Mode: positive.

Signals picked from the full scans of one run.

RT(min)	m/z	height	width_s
0.93	115.039	3.6e1	9
0.93	337.086	3.3e1	6
0.93	282.046	2.6e1	5
0.93	395.047	2.5e1	5
0.94	265.011	7.3e1	9
0.94	210.938	4.7e1	3
0.94	685.936	4.4e1	4
0.94	134.044	4.4e1	12
0.94	1124.911	3.8e1	5
0.94	149.026	2.7e1	5
0.95	177.040	9.3e1	4
0.96	410.065	7.0e1	6
0.96	179.051	4.8e1	4
0.97	304.144	4.7e1	4
0.97	498.991	3.3e1	5
0.97	747.143	3.1e1	4
0.97	937.009	9.7e1	3
0.97	818.112	9.3e1	5
0.97	833.089	9.1e1	4
0.97	555.130	8.3e1	4
0.97	839.067	7.9e1	3
0.97	460.019	7.8e1	5
0.97	856.077	7.7e1	6
0.97	182.027	6.8e1	5
0.97	857.051	5.0e1	4
0.97	460.198	4.8e1	4
0.97	965.965	4.3e1	5
0.97	652.221	3.1e1	6
0.97	210.060	2.8e1	4
0.98	344.079	8.6e1	6
0.98	664.110	8.4e1	5
0.98	490.170	8.3e1	4
0.98	935.021	7.6e1	5
0.98	990.973	7.6e1	4
0.98	700.035	7.5e1	5
0.98	505.147	7.4e1	4
0.98	835.079	7.1e1	4
0.98	840.086	6.7e1	3
0.98	958.961	6.6e1	4
0.98	571.088	6.6e1	4
0.98	915.045	6.4e1	5
0.98	141.017	6.0e1	5
0.98	704.038	6.0e1	5
0.98	557.114	5.6e1	3
0.98	132.047	5.6e1	5
0.98	917.021	5.4e1	3
0.98	325.076	5.3e1	4
0.98	802.138	5.0e1	3
0.98	490.017	4.3e1	5
0.98	976.957	4.3e1	3
0.98	623.064	3.7e1	6
0.98	929.027	3.6e1	3
0.98	741.180	3.4e1	4
0.98	670.002	3.3e1	4
0.98	942.972	3.1e1	4
0.98	445.042	2.3e1	3
0.99	931.018	9.4e1	4
0.99	438.050	8.1e1	5
0.99	380.077	7.8e1	3
0.99	256.078	6.9e1	4
0.99	460.026	6.8e1	6
0.99	124.039	4.6e1	4
0.99	400.048	4.4e1	4
0.99	128.052	4.3e1	5
0.99	718.022	4.3e1	3
0.99	377.044	4.3e1	4
0.99	928.006	3.9e1	2
1.00	399.048	6.6e1	4
1.00	184.018	6.5e1	5
1.00	594.929	6.0e1	7
1.00	340.080	4.4e1	4
1.00	178.037	3.3e1	4
1.00	721.967	3.2e1	4
1.00	486.970	2.8e1	4
1.00	743.955	2.5e1	4
1.01	223.064	3.2e1	9
1.01	591.065	3.2e1	6
1.01	481.940	2.4e1	4
1.02	665.945	4.1e1	6
1.02	414.010	4.1e1	4
1.02	533.060	7.2e1	9
1.02	177.044	6.5e1	8
1.02	496.989	5.4e1	6
1.02	411.003	3.7e1	5
1.03	298.084	2.6e1	5
1.03	535.065	2.3e1	6
1.04	145.046	2.4e1	4
1.05	179.049	3.3e1	3
1.05	253.948	2.5e1	12
1.06	289.973	3.2e1	6
1.06	531.061	2.9e1	5
1.07	201.974	8.6e1	4
1.07	142.987	3.5e1	3
1.08	160.947	4.5e1	5
1.08	149.932	3.4e1	14
1.08	700.025	3.0e1	3
1.08	358.096	3.0e1	4
1.08	162.944	2.9e1	4
1.09	454.989	3.3e1	10
1.09	524.851	3.3e1	4
1.10	116.950	2.3e1	4
1.11	382.839	3.9e1	18
1.11	310.970	3.8e1	6
1.11	343.974	2.3e1	4
1.11	100.507	2.2e1	7
1.12	201.969	6.5e1	13
1.12	172.975	6.5e1	8
1.12	117.957	3.2e1	8
1.12	289.978	2.3e1	5
1.13	243.971	3.5e1	5
1.13	232.980	2.8e1	5
1.13	383.842	3.3e1	7
1.13	126.970	3.1e1	5
1.14	234.954	5.4e1	3
1.14	169.976	4.7e1	12
1.14	250.966	4.5e1	6
1.14	203.971	3.9e1	5
1.14	273.966	3.6e1	6
1.14	334.959	3.5e1	6
1.14	149.024	3.1e1	30
1.14	394.978	2.8e1	5
1.15	288.922	3.3e1	7
1.15	247.038	2.8e1	7
1.16	187.978	6.7e1	13
1.16	113.964	6.1e1	34
1.16	452.838	6.0e1	5
1.16	398.987	5.7e1	7
1.16	450.843	5.7e1	3
1.16	298.088	4.2e1	4
1.16	451.851	3.9e1	5
1.16	384.844	3.7e1	7
1.16	157.011	3.1e1	8
1.16	294.951	3.1e1	9
1.16	394.985	2.7e1	3
1.17	277.968	9.9e1	5
1.17	234.958	5.2e1	7
1.17	190.947	5.2e1	9
1.17	448.842	4.5e1	4
1.17	327.958	4.4e1	4
1.17	523.902	2.6e1	4
1.17	131.036	2.5e1	7
1.17	188.978	2.4e1	9
1.18	238.948	8.8e1	8
1.18	454.843	4.0e1	6
1.18	336.967	3.7e1	5
1.18	317.962	3.6e1	3
1.19	129.016	3.6e1	15
1.19	379.853	2.9e1	5
1.19	265.010	2.6e1	6
1.19	366.974	8.9e1	8
1.19	183.964	4.3e1	5
1.20	364.982	7.1e1	6
1.20	304.143	2.5e1	9
1.20	386.846	2.5e1	5
1.21	147.938	5.8e1	9
1.21	142.991	5.4e1	11
1.21	308.970	4.4e1	10
1.21	334.966	3.2e1	2
1.22	185.969	4.7e1	4
1.22	275.972	3.2e1	4
1.22	130.964	2.6e1	10
1.22	410.993	2.5e1	5
1.23	271.969	8.1e1	14
1.23	203.971	3.7e1	4
1.23	243.974	3.3e1	5
1.23	282.050	2.6e1	4
1.23	363.971	2.3e1	6
1.24	172.972	5.0e1	4
1.24	276.962	3.8e1	5
1.24	125.967	3.7e1	9
1.24	157.975	2.6e1	7
1.24	297.081	9.8e1	13
1.24	273.979	9.7e1	5
1.24	278.961	7.9e1	5
1.24	408.982	6.2e1	3
1.24	447.858	2.8e1	4
1.24	247.041	2.7e1	4
1.24	126.968	2.4e1	4
1.25	281.048	6.6e1	15
1.25	384.842	3.9e1	6
1.25	379.839	2.6e1	4
1.27	114.956	9.9e1	26
1.27	182.962	9.3e1	48
1.27	142.989	7.8e1	21
1.27	149.930	4.8e1	13
1.27	147.953	4.1e1	8
1.27	100.965	3.5e1	3
1.27	341.813	2.4e1	11
1.27	146.957	2.3e1	10
1.28	139.986	8.5e1	31
1.28	382.833	3.2e1	7
1.28	185.983	2.8e1	3
1.28	299.070	2.5e1	3
1.29	116.953	4.6e1	25
1.29	160.948	3.5e1	7
1.29	245.972	3.4e1	4
1.29	144.961	3.2e1	3
1.30	380.834	3.2e1	7
1.30	297.078	9.4e1	20
1.30	182.029	6.4e1	2
1.30	483.944	4.6e1	3
1.30	223.061	4.6e1	8
1.30	171.988	3.8e1	3
1.30	142.961	2.9e1	5
1.30	132.046	2.5e1	2
1.30	339.812	2.2e1	15
1.31	130.084	7.2e1	2
1.31	340.999	5.2e1	8
1.31	164.019	3.0e1	2
1.32	124.038	7.6e1	3
1.32	243.970	6.0e1	5
1.33	261.057	3.4e1	4
1.33	126.965	2.7e1	18
1.33	377.846	2.3e1	6
1.34	263.013	5.3e1	6
1.34	380.841	3.7e1	4
1.34	130.969	2.9e1	3
1.35	117.959	5.9e1	19
1.35	185.981	3.8e1	4
1.35	383.839	3.6e1	19
1.35	125.963	3.7e1	5
1.35	137.964	3.5e1	18
1.36	130.047	3.4e1	5
1.36	144.963	2.7e1	5
1.37	223.068	3.6e1	4
1.37	454.985	2.7e1	5
1.39	150.057	8.5e1	8
1.40	230.985	2.4e1	2
1.41	133.031	4.7e1	6
1.41	384.841	3.9e1	8
1.41	161.968	3.0e1	21
1.42	128.950	5.9e1	32
1.42	201.962	4.4e1	4
1.43	251.067	5.5e1	9
1.43	223.062	3.5e1	15
1.43	491.973	2.8e1	4
1.43	291.064	2.7e1	3
1.43	157.975	2.6e1	3
1.43	442.975	2.5e1	3
1.44	162.019	4.0e1	9
1.45	340.078	8.8e1	9
1.45	233.058	7.2e1	8
1.45	140.955	3.1e1	4
1.45	424.970	2.4e1	7
1.46	340.074	8.2e1	4
1.46	125.965	4.6e1	3
1.46	140.951	4.1e1	5
1.46	356.071	2.4e1	5
1.46	144.960	2.3e1	9
1.46	155.969	2.2e1	7
1.46	111.007	2.2e1	7
1.46	385.837	2.9e1	13
1.46	263.013	2.3e1	2
1.47	100.507	4.8e1	14
1.47	382.839	4.6e1	7
1.47	379.838	2.6e1	19
1.48	147.941	6.5e1	7
1.48	139.001	4.5e1	10
1.48	123.053	4.1e1	6
1.48	454.995	4.0e1	6
1.48	188.976	3.4e1	13
1.49	440.972	8.5e1	7
1.49	482.102	7.2e1	6
1.49	129.018	5.8e1	11
1.49	437.971	4.3e1	7
1.49	393.981	3.5e1	7
1.49	442.971	3.5e1	5
1.49	204.959	3.0e1	9
1.50	157.009	2.7e1	8
1.50	523.906	2.7e1	8
1.50	428.028	2.5e1	8
1.50	433.856	2.5e1	5
1.50	178.989	2.2e1	9
1.50	521.908	2.2e1	4
1.51	687.998	5.5e1	9
1.51	287.968	4.9e1	6
1.51	281.046	4.8e1	4
1.51	103.962	3.3e1	20
1.52	382.834	4.3e1	4
1.52	149.929	3.7e1	8
1.52	384.835	3.4e1	7
1.53	137.961	3.3e1	16
1.55	292.982	5.7e1	5
1.55	177.050	3.9e1	9
1.55	424.970	2.6e1	8
1.55	385.840	2.5e1	5
1.56	685.999	8.7e1	10
1.56	687.988	6.1e1	4
1.56	361.947	4.6e1	7
1.56	233.963	3.3e1	3
1.56	245.000	2.7e1	5
1.57	255.990	5.9e1	3
1.57	147.939	5.5e1	5
1.57	183.961	3.1e1	6
1.57	149.021	3.0e1	17
1.57	282.053	2.4e1	4
1.57	413.003	6.8e1	3
1.57	130.047	5.1e1	7
1.57	734.034	5.0e1	6
1.57	465.959	4.4e1	6
1.57	263.010	4.1e1	6
1.57	394.001	3.6e1	7
1.57	489.974	3.2e1	6
1.57	639.871	2.8e1	3
1.57	398.041	2.2e1	5
1.58	732.038	7.4e1	4
1.58	490.959	4.2e1	7
1.58	229.966	4.0e1	4
1.58	718.018	3.5e1	8
1.58	443.985	3.5e1	11
1.58	129.031	3.5e1	2
1.58	682.984	3.5e1	6
1.59	416.010	7.5e1	6
1.59	931.024	6.9e1	3
1.59	641.027	5.5e1	5
1.59	467.957	4.7e1	5
1.59	184.016	4.4e1	6
1.59	460.011	3.5e1	6
1.59	700.026	3.3e1	10
1.59	465.969	3.3e1	6
1.59	706.003	3.1e1	7
1.59	333.911	2.9e1	4
1.59	117.019	2.3e1	4
1.60	641.019	5.7e1	5
1.60	972.966	5.1e1	4
1.60	933.017	4.6e1	6
1.60	952.997	3.9e1	5
1.60	461.995	3.8e1	4
1.60	532.975	3.8e1	5
1.60	297.950	3.7e1	7
1.60	456.843	3.5e1	7
1.60	171.968	3.4e1	3
1.60	927.999	3.2e1	7
1.60	954.980	2.6e1	4
1.60	451.847	2.5e1	4
1.61	292.985	8.6e1	4
1.61	253.961	5.7e1	11
1.61	454.839	4.7e1	4
1.61	132.047	3.0e1	8
1.61	453.012	2.7e1	7
1.61	148.058	2.6e1	18
1.62	294.977	5.8e1	6
1.62	261.055	4.3e1	7
1.62	386.843	3.2e1	3
1.62	127.038	3.1e1	6
1.62	317.986	2.5e1	5
1.62	144.959	2.3e1	8
1.62	384.840	2.8e1	5
1.62	114.035	2.8e1	4
1.62	325.075	2.6e1	3
1.63	412.011	9.5e1	5
1.63	452.846	4.6e1	7
1.63	145.050	4.4e1	10
1.63	177.053	3.7e1	19
1.63	636.865	2.3e1	4
1.64	223.065	4.6e1	7
1.64	285.927	3.1e1	4
1.64	639.857	3.0e1	5
1.64	298.084	3.0e1	8
1.64	327.966	2.7e1	8
1.64	340.992	2.3e1	9
1.65	130.049	4.6e1	8
1.65	381.842	2.4e1	5
1.65	327.961	2.4e1	4
1.66	384.834	3.3e1	6
1.66	364.962	2.4e1	4
1.67	297.079	8.4e1	30
1.67	171.970	3.8e1	3
1.67	293.987	3.1e1	10
1.67	383.840	2.9e1	2
1.68	281.048	5.5e1	39
1.68	217.956	4.9e1	12
1.68	451.838	3.4e1	2
1.68	185.970	9.7e1	11
1.68	252.967	9.4e1	11
1.68	231.973	8.3e1	13
1.68	224.971	7.8e1	13
1.68	255.988	7.3e1	6
1.68	258.981	5.0e1	8
1.68	455.840	4.5e1	4
1.68	386.836	3.4e1	4
1.68	396.993	2.6e1	7
1.68	457.843	2.6e1	4
1.69	116.950	4.2e1	8
1.69	447.851	3.2e1	3
1.70	450.845	5.2e1	4
1.70	187.969	5.1e1	5
1.70	183.966	4.7e1	7
1.70	261.050	4.2e1	4
1.70	171.968	3.6e1	4
1.70	256.128	3.1e1	4
1.70	116.955	3.0e1	4
1.70	285.931	2.9e1	4
1.70	188.971	2.8e1	5
1.71	149.933	4.6e1	8
1.71	229.966	4.6e1	5
1.71	271.005	2.4e1	3
1.71	340.999	2.3e1	2
1.72	233.967	5.7e1	8
1.72	178.987	2.3e1	5
